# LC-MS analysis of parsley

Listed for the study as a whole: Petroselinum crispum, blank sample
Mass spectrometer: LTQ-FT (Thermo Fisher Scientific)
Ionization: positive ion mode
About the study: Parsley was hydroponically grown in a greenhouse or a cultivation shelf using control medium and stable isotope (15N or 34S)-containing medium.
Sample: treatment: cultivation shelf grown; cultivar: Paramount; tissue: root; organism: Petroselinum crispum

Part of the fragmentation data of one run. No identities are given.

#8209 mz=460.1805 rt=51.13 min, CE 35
167.0492 ... 50; 178.0811 ... 61; 189.0939 ... 40; 191.1210 ... 65; 195.0621 ... 841;
219.1556 ... 999; 237.0659 ... 81; 261.0994 ... 705; 285.1716 ... 117; 303.2050 ... 380;
321.1436 ... 48; 389.1957 ... 128; 394.9497 ... 71; 398.9440 ... 57; 407.0415 ... 831;
414.9789 ... 47; 424.4332 ... 71; 425.1858 ... 189; 441.1799 ... 59; 442.1907 ... 69;
442.9668 ... 168; 450.4100 ... 73

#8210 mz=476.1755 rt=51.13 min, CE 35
146.9305 ... 27; 151.1151 ... 27; 155.0348 ... 62; 170.0177 ... 152; 179.0337 ... 109;
211.0157 ... 999; 319.1416 ... 330; 405.1331 ... 93; 411.1656 ... 24; 416.8476 ... 41;
423.0935 ... 106; 425.1099 ... 21; 429.9791 ... 36; 433.0838 ... 28; 441.1476 ... 237;
446.2934 ... 26; 448.3082 ... 41; 456.9927 ... 65; 458.1875 ... 126; 459.1607 ... 205;
466.5540 ... 60; 467.4016 ... 23

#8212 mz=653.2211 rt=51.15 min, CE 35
271.0818 ... 170; 272.1013 ... 171; 291.1943 ... 202; 295.1268 ... 420; 311.2436 ... 461;
313.0585 ... 614; 323.1745 ... 999; 325.2545 ... 481; 341.0638 ... 181; 353.1788 ... 102;
365.2703 ... 160; 401.2815 ... 207; 419.2814 ... 103; 431.2185 ... 82; 437.2705 ... 85;
520.1514 ... 143; 521.2243 ... 81; 587.2812 ... 185; 605.2010 ... 129; 617.2913 ... 145;
623.2561 ... 511; 635.1182 ... 212

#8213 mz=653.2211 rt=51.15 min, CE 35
279.1191 ... 80; 283.0739 ... 97; 291.2304 ... 253; 295.1902 ... 453; 311.1561 ... 430;
313.1593 ... 663; 323.1460 ... 999; 325.1556 ... 492; 335.2370 ... 80; 341.0716 ... 184;
365.0804 ... 119; 401.2969 ... 250; 419.1522 ... 101; 431.1638 ... 98; 437.2405 ... 124;
449.3381 ... 77; 521.2446 ... 87; 587.2499 ... 174; 605.2870 ... 212; 617.2188 ... 131;
623.1848 ... 586; 635.1509 ... 207

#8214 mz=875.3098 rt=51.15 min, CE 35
454.2476 ... 210; 455.3415 ... 227; 456.2872 ... 152; 523.4346 ... 109; 585.2642 ... 187;
599.5850 ... 154; 600.4622 ... 151; 616.2870 ... 125; 630.6675 ... 176; 672.6766 ... 113;
728.6287 ... 196; 729.3958 ... 630; 745.5134 ... 186; 746.2744 ... 274; 747.4880 ... 765;
748.3468 ... 136; 768.6031 ... 132; 793.4465 ... 112; 840.6042 ... 128; 857.9490 ... 357;
858.5691 ... 999; 859.5175 ... 591

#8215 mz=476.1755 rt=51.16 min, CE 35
146.9705 ... 28; 155.0833 ... 74; 170.0595 ... 196; 179.1081 ... 68; 182.9324 ... 29;
211.0139 ... 999; 223.1287 ... 24; 248.0117 ... 27; 301.1392 ... 30; 319.1622 ... 261;
405.2251 ... 65; 423.0917 ... 80; 441.2309 ... 149; 458.4219 ... 29; 459.2104 ... 139

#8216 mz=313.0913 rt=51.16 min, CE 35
150.9919 ... 709; 168.9719 ... 86; 280.1652 ... 20; 281.1351 ... 56; 295.0914 ... 999

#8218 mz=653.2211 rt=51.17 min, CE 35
271.1413 ... 93; 283.1580 ... 96; 291.1285 ... 265; 295.2085 ... 376; 311.2379 ... 393;
313.1072 ... 613; 323.1353 ... 999; 325.1453 ... 527; 341.1215 ... 145; 365.2404 ... 131;
401.2780 ... 212; 419.2863 ... 171; 431.2064 ... 85; 437.2142 ... 91; 449.2519 ... 84;
455.2925 ... 65; 521.2736 ... 64; 587.2997 ... 181; 605.2113 ... 177; 617.2903 ... 125;
623.1263 ... 519; 635.1509 ... 231

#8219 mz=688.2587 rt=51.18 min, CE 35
226.7857 ... 383; 257.2491 ... 413; 354.1661 ... 910; 388.8906 ... 267; 395.3220 ... 652;
398.3440 ... 505; 462.0596 ... 528; 494.2717 ... 546; 556.1228 ... 825; 566.2394 ... 377;
574.4438 ... 546; 586.3362 ... 318; 596.0518 ... 454; 628.5674 ... 522; 647.0579 ... 999;
652.4102 ... 389; 657.7673 ... 753; 659.0889 ... 832; 661.1069 ... 842; 669.4932 ... 687;
670.5842 ... 400; 674.3721 ... 329

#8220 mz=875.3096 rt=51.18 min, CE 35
270.9303 ... 276; 275.2102 ... 105; 455.2844 ... 366; 456.3698 ... 262; 529.1827 ... 107;
582.4825 ... 291; 599.7189 ... 281; 600.4943 ... 147; 617.6483 ... 185; 669.3580 ... 166;
705.3055 ... 106; 714.3623 ... 169; 729.1990 ... 581; 739.6035 ... 141; 746.3844 ... 180;
747.3537 ... 741; 814.5187 ... 133; 840.2963 ... 148; 846.2708 ... 112; 851.2798 ... 167;
858.4599 ... 999; 859.4222 ... 465

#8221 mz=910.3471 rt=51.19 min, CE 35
273.1574 ... 177; 410.3295 ... 170; 487.1866 ... 167; 507.2990 ... 130; 547.9594 ... 141;
563.1121 ... 135; 606.1528 ... 196; 627.3853 ... 160; 639.7307 ... 140; 676.3986 ... 214;
742.4531 ... 264; 748.9664 ... 327; 777.7710 ... 128; 801.8085 ... 239; 823.1489 ... 139;
862.3906 ... 207; 865.6135 ... 268; 873.6085 ... 196; 877.6141 ... 313; 888.0236 ... 145;
891.1886 ... 365; 896.9703 ... 999

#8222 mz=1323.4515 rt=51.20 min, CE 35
549.4854 ... 262; 648.2028 ... 89; 767.1265 ... 190; 788.6431 ... 212; 803.4650 ... 199;
878.3450 ... 161; 959.0475 ... 185; 966.0721 ... 160; 979.2205 ... 97; 980.8806 ... 156;
990.2023 ... 304; 991.2286 ... 243; 992.0533 ... 179; 1079.3640 ... 139; 1091.1138 ... 648;
1092.1931 ... 201; 1096.8499 ... 317; 1098.3314 ... 179; 1104.5665 ... 519; 1190.1442 ... 146;
1191.1962 ... 999; 1191.9189 ... 175

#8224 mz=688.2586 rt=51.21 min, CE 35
306.2319 ... 166; 323.2112 ... 299; 364.3843 ... 219; 431.0807 ... 183; 460.4609 ... 202;
463.5280 ... 654; 474.0862 ... 579; 477.2594 ... 454; 524.1640 ... 409; 532.3788 ... 291;
533.8916 ... 187; 551.3408 ... 999; 558.0853 ... 238; 566.5889 ... 328; 594.5335 ... 192;
602.8486 ... 318; 626.5439 ... 238; 628.3918 ... 327; 629.6259 ... 425; 644.7704 ... 372;
673.6419 ... 344; 674.3029 ... 238

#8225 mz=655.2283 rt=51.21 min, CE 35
271.0640 ... 215; 295.0628 ... 469; 296.1759 ... 376; 311.1828 ... 279; 312.1826 ... 523;
313.1398 ... 704; 314.1478 ... 561; 323.2963 ... 861; 324.1863 ... 999; 325.2244 ... 433;
326.2639 ... 547; 366.1512 ... 285; 402.3221 ... 222; 420.1329 ... 217; 522.2506 ... 322;
588.2142 ... 418; 606.2121 ... 468; 618.2773 ... 374; 624.0797 ... 956; 625.3737 ... 341;
636.2506 ... 737; 637.3860 ... 290

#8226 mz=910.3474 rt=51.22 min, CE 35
309.3227 ... 336; 435.3571 ... 289; 442.2003 ... 240; 455.1270 ... 240; 513.5698 ... 210;
580.3079 ... 522; 609.5995 ... 265; 651.6326 ... 211; 706.4399 ... 223; 736.2132 ... 218;
740.4891 ... 310; 741.5973 ... 444; 762.6436 ... 999; 781.7361 ... 367; 783.6705 ... 262;
789.4307 ... 288; 819.7020 ... 531; 834.5737 ... 360; 875.3969 ... 290; 879.7348 ... 522;
891.6343 ... 771; 892.7609 ... 272

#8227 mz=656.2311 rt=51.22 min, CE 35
271.9848 ... 108; 278.2760 ... 111; 292.2732 ... 198; 293.2272 ... 128; 295.1091 ... 155;
296.1778 ... 247; 313.1943 ... 126; 313.8528 ... 216; 315.1505 ... 358; 323.2212 ... 384;
324.1647 ... 284; 325.2860 ... 296; 327.2177 ... 140; 342.9182 ... 185; 369.2473 ... 111;
419.2338 ... 184; 480.2061 ... 145; 614.9702 ... 113; 625.2235 ... 999; 626.5210 ... 147;
637.2778 ... 559; 638.3502 ... 319

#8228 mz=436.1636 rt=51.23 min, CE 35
129.9970 ... 35; 179.1089 ... 45; 267.0914 ... 26; 289.1186 ... 33; 306.2521 ... 43;
307.0996 ... 65; 308.1976 ... 373; 320.1399 ... 24; 353.9542 ... 35; 362.8008 ... 918;
371.7674 ... 241; 375.7520 ... 36; 388.8904 ... 21; 389.8806 ... 39; 397.8085 ... 89;
398.8226 ... 531; 405.0952 ... 22; 417.3165 ... 73; 418.2632 ... 71; 427.2289 ... 999;
427.8828 ... 158

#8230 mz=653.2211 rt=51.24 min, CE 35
271.0920 ... 168; 272.1026 ... 206; 295.1837 ... 369; 296.2104 ... 255; 311.1649 ... 397;
312.2850 ... 434; 313.1393 ... 475; 314.1278 ... 417; 323.1433 ... 625; 324.1778 ... 999;
325.2167 ... 400; 326.2528 ... 414; 366.2458 ... 250; 401.1796 ... 163; 420.3107 ... 187;
522.1573 ... 165; 588.3869 ... 313; 606.1966 ... 206; 618.2685 ... 290; 624.1479 ... 770;
625.3190 ... 181; 636.2886 ... 627

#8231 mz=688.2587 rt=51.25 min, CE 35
220.1831 ... 237; 325.2739 ... 408; 367.1163 ... 308; 481.1738 ... 205; 500.2212 ... 208;
509.4373 ... 489; 517.5071 ... 450; 526.2531 ... 615; 533.3810 ... 338; 543.2536 ... 439;
545.4924 ... 245; 551.4878 ... 821; 617.3212 ... 254; 625.3974 ... 539; 638.6266 ... 280;
644.6041 ... 215; 645.3870 ... 479; 652.1851 ... 191; 653.2003 ... 353; 670.0837 ... 434;
671.3342 ... 583; 672.4599 ... 999

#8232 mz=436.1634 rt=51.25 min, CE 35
129.9806 ... 33; 179.0709 ... 51; 245.0523 ... 25; 298.2016 ... 27; 307.1064 ... 76;
308.1511 ... 318; 320.2270 ... 31; 362.7392 ... 999; 371.7051 ... 202; 375.7719 ... 39;
389.6549 ... 25; 398.2583 ... 118; 398.8941 ... 420; 417.4070 ... 65; 418.2937 ... 60;
427.3114 ... 869

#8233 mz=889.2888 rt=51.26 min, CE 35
290.9219 ... 120; 387.3120 ... 426; 449.4489 ... 233; 499.1479 ... 141; 505.9319 ... 156;
578.3366 ... 111; 633.2903 ... 497; 693.5186 ... 216; 714.1971 ... 150; 730.0823 ... 318;
760.4460 ... 239; 761.4044 ... 130; 815.3010 ... 145; 829.5975 ... 122; 854.1959 ... 427;
855.3114 ... 115; 859.0310 ... 404; 860.3787 ... 167; 871.7256 ... 246; 872.4138 ... 906;
873.3568 ... 999; 874.4011 ... 324

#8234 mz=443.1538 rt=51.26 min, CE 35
195.1312 ... 83; 219.1432 ... 454; 234.2749 ... 132; 261.2141 ... 262; 303.2036 ... 183;
308.3594 ... 93; 321.2235 ... 97; 322.3385 ... 89; 368.1339 ... 82; 377.9886 ... 315;
378.9178 ... 221; 397.7506 ... 116; 399.3166 ... 121; 404.7857 ... 169; 405.9436 ... 135;
407.0196 ... 598; 415.3954 ... 118; 424.1900 ... 465; 425.1865 ... 999; 433.2944 ... 102;
434.1787 ... 501; 435.0535 ... 105

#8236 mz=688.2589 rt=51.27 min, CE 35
351.1205 ... 264; 389.2985 ... 840; 458.3776 ... 244; 497.3701 ... 274; 511.6833 ... 271;
526.3672 ... 588; 533.3748 ... 604; 543.5458 ... 619; 551.3865 ... 750; 560.6162 ... 340;
561.6906 ... 224; 598.0477 ... 196; 612.3198 ... 222; 615.2955 ... 783; 644.6109 ... 215;
645.3074 ... 418; 652.7380 ... 233; 658.5916 ... 217; 670.0912 ... 556; 671.1265 ... 706;
672.5661 ... 999; 674.8127 ... 209

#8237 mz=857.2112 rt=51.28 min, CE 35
271.0748 ... 585; 321.1239 ... 64; 323.1122 ... 33; 338.9970 ... 38; 433.1631 ... 85;
501.3040 ... 45; 519.1847 ... 999; 587.0734 ... 25; 609.2123 ... 41; 651.2656 ... 103;
703.1465 ... 31; 771.1869 ... 39; 838.5441 ... 32; 839.5573 ... 24

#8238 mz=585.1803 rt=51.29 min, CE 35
275.1815 ... 63; 365.2685 ... 75; 423.4572 ... 69; 437.4816 ... 198; 438.3094 ... 167;
453.3411 ... 134; 455.3686 ... 347; 456.3044 ... 157; 477.6840 ... 74; 494.6575 ... 69;
509.5578 ... 93; 510.4615 ... 152; 539.5381 ... 71; 541.0261 ... 122; 548.8203 ... 126;
549.5769 ... 83; 550.8339 ... 62; 553.4094 ... 64; 558.0338 ... 177; 566.5350 ... 962;
567.3052 ... 999; 568.5014 ... 73

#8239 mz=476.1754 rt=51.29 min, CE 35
147.0984 ... 23; 155.0822 ... 42; 170.0663 ... 167; 171.0181 ... 46; 178.9949 ... 87;
180.0443 ... 27; 211.0262 ... 999; 212.0562 ... 376; 266.0896 ... 20; 319.1297 ... 172;
320.1371 ... 127; 405.2997 ... 94; 406.2735 ... 45; 423.0272 ... 73; 424.2054 ... 66;
441.0181 ... 122; 442.1010 ... 96; 449.1556 ... 21; 458.5471 ... 72; 459.3283 ... 140;
460.2262 ... 135

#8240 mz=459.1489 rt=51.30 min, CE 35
183.1180 ... 581; 209.0994 ... 326; 210.0699 ... 434; 211.0675 ... 400; 223.1952 ... 587;
269.2324 ... 157; 287.1902 ... 375; 291.1934 ... 194; 301.1969 ... 551; 319.1881 ... 590;
335.1703 ... 149; 337.3177 ... 198; 385.7350 ... 206; 394.9626 ... 377; 398.7400 ... 466;
414.8148 ... 612; 421.7150 ... 322; 423.0413 ... 593; 428.2925 ... 440; 440.4339 ... 275;
441.1633 ... 999; 450.3214 ... 514

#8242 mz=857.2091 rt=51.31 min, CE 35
271.1197 ... 710; 275.2374 ... 22; 321.2083 ... 64; 433.1501 ... 57; 501.0928 ... 23;
519.2136 ... 999; 587.2282 ... 34; 609.2629 ... 46; 651.2191 ... 57; 703.1771 ... 24;
771.2820 ... 51; 839.3434 ... 44

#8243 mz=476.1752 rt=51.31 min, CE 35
154.9581 ... 47; 170.0270 ... 181; 171.0265 ... 63; 178.9893 ... 71; 180.0632 ... 29;
211.0307 ... 999; 212.1503 ... 413; 266.1143 ... 22; 302.2537 ... 24; 319.1482 ... 168;
320.2210 ... 160; 405.1886 ... 52; 406.1842 ... 63; 422.9520 ... 76; 424.2327 ... 67;
441.0264 ... 120; 442.0981 ... 108; 458.4138 ... 33; 459.2203 ... 161; 460.2345 ... 105

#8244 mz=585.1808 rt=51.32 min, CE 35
277.1670 ... 77; 355.1934 ... 88; 355.8903 ... 122; 365.1395 ... 92; 407.3580 ... 56;
437.3436 ... 219; 438.2234 ... 80; 450.5162 ... 53; 455.2781 ... 338; 456.2124 ... 108;
468.9526 ... 59; 516.6082 ... 71; 520.3347 ... 207; 524.3397 ... 69; 540.3486 ... 84;
541.2725 ... 149; 548.3684 ... 68; 549.1041 ... 56; 564.1049 ... 64; 566.5547 ... 999;
567.3558 ... 707; 575.9764 ... 103

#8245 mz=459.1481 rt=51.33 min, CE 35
183.1092 ... 382; 209.0947 ... 364; 210.0645 ... 362; 211.1493 ... 379; 223.1633 ... 694;
287.2038 ... 528; 301.1994 ... 601; 319.1103 ... 762; 357.2389 ... 201; 377.3454 ... 186;
385.6818 ... 472; 394.7303 ... 495; 398.8029 ... 535; 405.2147 ... 357; 414.7979 ... 831;
421.9338 ... 530; 423.1452 ... 505; 428.1526 ... 236; 428.9346 ... 205; 440.3645 ... 287;
441.1445 ... 999; 450.2489 ... 637

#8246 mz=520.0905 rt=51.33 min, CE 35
271.1176 ... 999; 272.1750 ... 292; 433.0745 ... 57; 434.1500 ... 23; 501.4653 ... 65;
502.2219 ... 97

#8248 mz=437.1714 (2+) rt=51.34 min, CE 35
144.9059 ... 72; 179.0449 ... 26; 274.0835 ... 67; 308.1150 ... 159; 309.1813 ... 27;
354.2117 ... 26; 362.8906 ... 413; 363.7622 ... 297; 371.9781 ... 150; 372.9205 ... 33;
390.5636 ... 26; 398.9212 ... 132; 399.9044 ... 41; 405.7409 ... 63; 419.2341 ... 31;
428.0558 ... 999; 453.3391 ... 41; 564.2950 ... 83; 565.2748 ... 55; 566.3143 ... 24;
582.3411 ... 186; 742.2316 ... 37

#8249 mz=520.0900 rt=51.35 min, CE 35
271.0527 ... 999; 272.0803 ... 322; 433.1278 ... 67; 434.1992 ... 22; 501.3966 ... 72;
502.2097 ... 148

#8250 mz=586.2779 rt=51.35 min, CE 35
261.2127 ... 223; 303.0604 ... 42; 308.1183 ... 30; 341.1998 ... 31; 356.7076 ... 34;
412.2515 ... 34; 421.1400 ... 28; 439.3439 ... 77; 457.3729 ... 34; 528.2543 ... 160;
549.8685 ... 25; 568.2161 ... 999

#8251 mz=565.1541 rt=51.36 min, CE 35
271.1093 ... 999; 403.2642 ... 40; 433.1031 ... 456; 435.3466 ... 32; 546.3348 ... 22;
547.3375 ... 40

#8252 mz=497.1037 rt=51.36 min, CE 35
286.9929 ... 36; 288.8812 ... 25; 342.2675 ... 28; 359.0385 ... 32; 362.8717 ... 42;
386.8440 ... 26; 411.1103 ... 143; 412.1307 ... 189; 417.2395 ... 26; 423.3785 ... 138;
432.0590 ... 101; 432.8121 ... 41; 436.3508 ... 44; 438.3531 ... 32; 453.1325 ... 999;
459.2720 ... 76; 461.2925 ... 61; 468.3344 ... 26; 469.7167 ... 44; 478.3322 ... 73;
479.3983 ... 132; 487.5288 ... 47

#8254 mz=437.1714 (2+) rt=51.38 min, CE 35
145.0931 ... 82; 274.0796 ... 64; 308.1110 ... 287; 362.8707 ... 716; 363.7530 ... 417;
371.7854 ... 266; 372.8650 ... 68; 390.7165 ... 49; 398.9214 ... 278; 399.8443 ... 49;
405.6737 ... 86; 414.2886 ... 48; 418.3373 ... 48; 419.3482 ... 45; 427.3578 ... 260;
428.2520 ... 999; 564.2751 ... 182; 565.2461 ... 76; 566.2816 ... 50; 581.7537 ... 39;
582.3552 ... 174; 742.2913 ... 44

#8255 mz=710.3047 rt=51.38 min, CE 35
391.2393 ... 133; 403.2548 ... 99; 519.7749 ... 83; 552.3352 ... 999; 562.5005 ... 93;
563.4106 ... 95; 564.4046 ... 219; 580.2891 ... 113; 581.3452 ... 314; 583.2903 ... 122;
617.4268 ... 152; 618.4296 ... 108; 635.4822 ... 338; 648.6159 ... 75; 649.5795 ... 141;
666.4619 ... 602; 674.0479 ... 184; 674.6945 ... 72; 675.5046 ... 95; 691.7350 ... 181;
692.4979 ... 297; 693.3256 ... 479

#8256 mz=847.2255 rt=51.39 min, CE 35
271.1356 ... 698; 367.2591 ... 25; 433.0771 ... 90; 519.2770 ... 999; 545.3852 ... 92;
563.3013 ... 152; 581.3141 ... 193; 599.3412 ... 31; 605.3109 ... 24; 699.4536 ... 23;
761.3279 ... 21; 775.0615 ... 40; 793.3724 ... 30; 803.9886 ... 24; 811.2954 ... 188;
828.3328 ... 66; 829.2766 ... 401

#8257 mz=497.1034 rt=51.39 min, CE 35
287.1724 ... 72; 308.0827 ... 67; 336.3789 ... 60; 342.3520 ... 40; 362.8578 ... 41;
365.3026 ... 41; 368.4196 ... 58; 393.1255 ... 51; 410.8703 ... 135; 412.1765 ... 165;
423.2367 ... 93; 423.8404 ... 121; 431.9509 ... 132; 432.7473 ... 50; 435.3122 ... 46;
436.1869 ... 40; 449.4583 ... 68; 453.1104 ... 999; 464.4969 ... 39; 479.3542 ... 106;
487.7314 ... 141; 488.3593 ... 62

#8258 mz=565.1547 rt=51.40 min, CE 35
271.0840 ... 999; 403.2238 ... 29; 433.1089 ... 418; 435.2587 ... 35; 546.2770 ... 20;
547.4284 ... 25

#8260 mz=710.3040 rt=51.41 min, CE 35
391.3176 ... 53; 435.1774 ... 38; 508.2775 ... 44; 520.3358 ... 144; 552.4014 ... 999;
563.3989 ... 96; 564.3284 ... 217; 565.1733 ... 46; 580.4506 ... 135; 581.3212 ... 169;
589.3111 ... 48; 607.6118 ... 42; 618.4448 ... 70; 635.4268 ... 290; 648.5355 ... 76;
649.5229 ... 133; 666.4853 ... 261; 673.4724 ... 38; 674.5286 ... 165; 692.2535 ... 222;
693.3738 ... 501; 701.4676 ... 49

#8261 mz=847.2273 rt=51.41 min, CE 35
271.1269 ... 675; 313.1597 ... 36; 367.2597 ... 52; 433.2312 ... 60; 475.2741 ... 20;
519.1542 ... 999; 545.3117 ... 81; 563.2992 ... 218; 581.2667 ... 191; 599.3353 ... 37;
699.2823 ... 21; 743.2656 ... 36; 761.4576 ... 22; 793.1714 ... 88; 805.7275 ... 22;
811.1475 ... 131; 828.8260 ... 189; 829.4505 ... 383

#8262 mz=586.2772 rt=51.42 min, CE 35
261.3012 ... 201; 271.1921 ... 20; 303.1700 ... 41; 308.2518 ... 32; 341.1052 ... 30;
365.2862 ... 43; 412.3948 ... 31; 439.2567 ... 76; 457.3266 ... 57; 470.3217 ... 23;
493.2587 ... 22; 523.0808 ... 34; 528.2717 ... 292; 549.9929 ... 21; 551.2676 ... 31;
566.6374 ... 21; 567.4858 ... 165; 568.3347 ... 999

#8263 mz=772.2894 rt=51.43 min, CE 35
271.0369 ... 73; 274.3075 ... 28; 499.1415 ... 31; 510.3976 ... 22; 519.2728 ... 38;
571.2705 ... 27; 624.4925 ... 24; 643.4221 ... 39; 714.3010 ... 20; 718.7074 ... 21;
721.9937 ... 105; 722.6600 ... 133; 725.8342 ... 64; 728.3408 ... 21; 740.3193 ... 999;
741.0429 ... 25; 744.9464 ... 31; 747.1717 ... 35; 754.2616 ... 270; 756.9116 ... 23;
759.7336 ... 31

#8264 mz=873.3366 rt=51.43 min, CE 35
419.1707 ... 79; 453.3364 ... 226; 565.2231 ... 169; 566.3896 ... 122; 596.8465 ... 138;
597.5359 ... 341; 615.3795 ... 226; 699.5264 ... 67; 708.5011 ... 214; 724.3223 ... 72;
725.4731 ... 532; 726.4492 ... 746; 742.4969 ... 194; 743.3286 ... 583; 744.3977 ... 999;
798.5209 ... 68; 810.4255 ... 90; 811.4581 ... 70; 816.8308 ... 79; 828.2953 ... 319;
854.5009 ... 551; 855.5483 ... 794

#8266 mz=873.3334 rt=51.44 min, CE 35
419.2781 ... 109; 453.3767 ... 186; 564.4833 ... 74; 565.2706 ... 174; 566.2567 ... 123;
579.4173 ... 95; 596.6751 ... 126; 597.4457 ... 262; 615.3334 ... 181; 699.2560 ... 93;
708.4338 ... 189; 724.8893 ... 183; 725.7081 ... 439; 726.4179 ... 496; 742.3314 ... 113;
743.3558 ... 695; 744.4059 ... 999; 797.3223 ... 80; 811.3937 ... 77; 828.3997 ... 332;
854.4319 ... 374; 855.4456 ... 643

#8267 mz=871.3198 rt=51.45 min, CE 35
417.3225 ... 87; 546.3876 ... 47; 562.3659 ... 130; 563.4191 ... 247; 564.3857 ... 289;
595.2965 ... 121; 613.2942 ... 99; 667.6434 ... 37; 693.4030 ... 39; 698.5010 ... 75;
723.8644 ... 120; 724.4680 ... 613; 725.4934 ... 50; 742.1965 ... 999; 795.8726 ... 51;
796.5186 ... 119; 809.5294 ... 90; 810.4325 ... 37; 826.9210 ... 64; 827.5358 ... 300;
852.4238 ... 67; 853.4949 ... 531

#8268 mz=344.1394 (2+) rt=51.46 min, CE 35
121.9897 ... 45; 161.0195 ... 25; 274.6762 ... 215; 325.2927 ... 121; 326.4427 ... 115;
335.1221 ... 999; 548.3647 ... 140

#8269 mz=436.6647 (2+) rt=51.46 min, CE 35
130.0047 ... 34; 179.1106 ... 40; 307.3583 ... 35; 308.1561 ... 289; 309.1929 ... 41;
320.2168 ... 48; 362.8692 ... 999; 363.7585 ... 65; 371.7164 ... 270; 372.3670 ... 77;
398.6674 ... 245; 399.3924 ... 96; 414.3487 ... 108; 417.3222 ... 48; 418.3367 ... 48;
427.3969 ... 244; 546.4715 ... 37; 564.2984 ... 190; 565.2872 ... 75; 566.3145 ... 31;
724.4240 ... 32; 742.3726 ... 67

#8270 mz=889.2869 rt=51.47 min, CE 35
371.1058 ... 170; 387.1204 ... 415; 406.3252 ... 205; 472.2318 ... 324; 549.3144 ... 198;
599.2952 ... 182; 696.4434 ... 583; 708.8408 ... 252; 743.4332 ... 240; 744.2442 ... 176;
752.9376 ... 241; 762.2253 ... 176; 846.7177 ... 418; 847.4053 ... 264; 854.5276 ... 175;
855.5704 ... 263; 859.8760 ... 177; 861.2687 ... 999; 870.3161 ... 234; 871.1893 ... 201;
872.4304 ... 695; 873.5118 ... 998

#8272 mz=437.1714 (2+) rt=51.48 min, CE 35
144.9950 ... 48; 274.0944 ... 33; 308.1772 ... 56; 309.1382 ... 22; 354.6984 ... 20;
363.4824 ... 310; 364.2795 ... 67; 372.4226 ... 92; 390.9013 ... 21; 399.3600 ... 61;
405.7083 ... 40; 419.4364 ... 22; 428.3353 ... 999; 565.4121 ... 30; 566.2853 ... 21;
582.1782 ... 118; 583.3227 ... 24

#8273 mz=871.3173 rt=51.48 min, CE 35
417.3492 ... 73; 435.3104 ... 97; 546.2452 ... 44; 562.3792 ... 277; 563.5107 ... 415;
564.3882 ... 278; 595.3117 ... 59; 613.2064 ... 102; 667.4331 ... 66; 680.3287 ... 58;
698.4860 ... 160; 706.4266 ... 46; 724.3830 ... 714; 741.5927 ... 378; 742.4485 ... 999;
795.5737 ... 71; 796.4292 ... 116; 809.4838 ... 116; 810.3778 ... 51; 826.4499 ... 46;
827.5010 ... 453; 853.4301 ... 575

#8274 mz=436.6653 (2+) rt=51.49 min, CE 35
162.0502 ... 44; 179.0734 ... 81; 298.4922 ... 47; 308.1168 ... 579; 309.1824 ... 59;
320.2040 ... 43; 362.6728 ... 999; 363.3925 ... 506; 371.7883 ... 561; 398.6299 ... 507;
399.2547 ... 163; 414.3947 ... 225; 417.3238 ... 109; 418.3143 ... 58; 427.4240 ... 482;
546.3214 ... 90; 547.3626 ... 45; 564.2464 ... 380; 565.3507 ... 82; 566.4140 ... 43;
724.4841 ... 75; 742.3885 ... 92

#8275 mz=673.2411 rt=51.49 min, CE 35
292.9778 ... 107; 306.1702 ... 112; 309.2067 ... 189; 336.3032 ... 163; 366.4000 ... 118;
426.7182 ... 101; 439.8477 ... 116; 444.2959 ... 123; 450.5369 ... 193; 470.7990 ... 97;
524.2997 ... 101; 541.1041 ... 129; 544.2136 ... 332; 587.2761 ... 543; 599.5004 ... 266;
611.3067 ... 160; 621.2164 ... 338; 628.4180 ... 96; 629.3775 ... 999; 641.5696 ... 184;
654.4424 ... 347; 655.2864 ... 669

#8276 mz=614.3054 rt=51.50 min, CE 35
424.2449 ... 22; 441.2791 ... 999; 442.3592 ... 201; 459.2232 ... 377; 460.2768 ... 67;
595.3747 ... 31; 596.4421 ... 26

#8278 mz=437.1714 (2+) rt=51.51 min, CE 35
145.0121 ... 53; 274.2564 ... 38; 308.1248 ... 50; 309.1076 ... 23; 363.5218 ... 261;
364.2379 ... 80; 372.1089 ... 51; 372.8411 ... 42; 390.7436 ... 23; 399.4638 ... 62;
405.8589 ... 57; 415.0276 ... 23; 419.1907 ... 23; 428.3324 ... 999; 564.3601 ... 21;
566.3190 ... 22; 582.3099 ... 96

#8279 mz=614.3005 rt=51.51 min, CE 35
424.2180 ... 21; 441.2737 ... 999; 442.2511 ... 207; 459.2701 ... 386; 460.2469 ... 59;
595.4136 ... 27; 596.4483 ... 36

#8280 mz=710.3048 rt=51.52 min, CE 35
403.2349 ... 63; 520.3264 ... 138; 521.4129 ... 91; 552.2737 ... 624; 553.3721 ... 440;
564.4009 ... 200; 565.4515 ... 151; 581.5261 ... 144; 582.3245 ... 95; 617.5208 ... 96;
618.4767 ... 70; 635.2792 ... 336; 636.4022 ... 169; 649.2089 ... 446; 650.3834 ... 119;
666.4838 ... 419; 667.3638 ... 310; 674.3671 ... 196; 675.3843 ... 160; 692.5682 ... 291;
693.3995 ... 999; 694.4066 ... 705
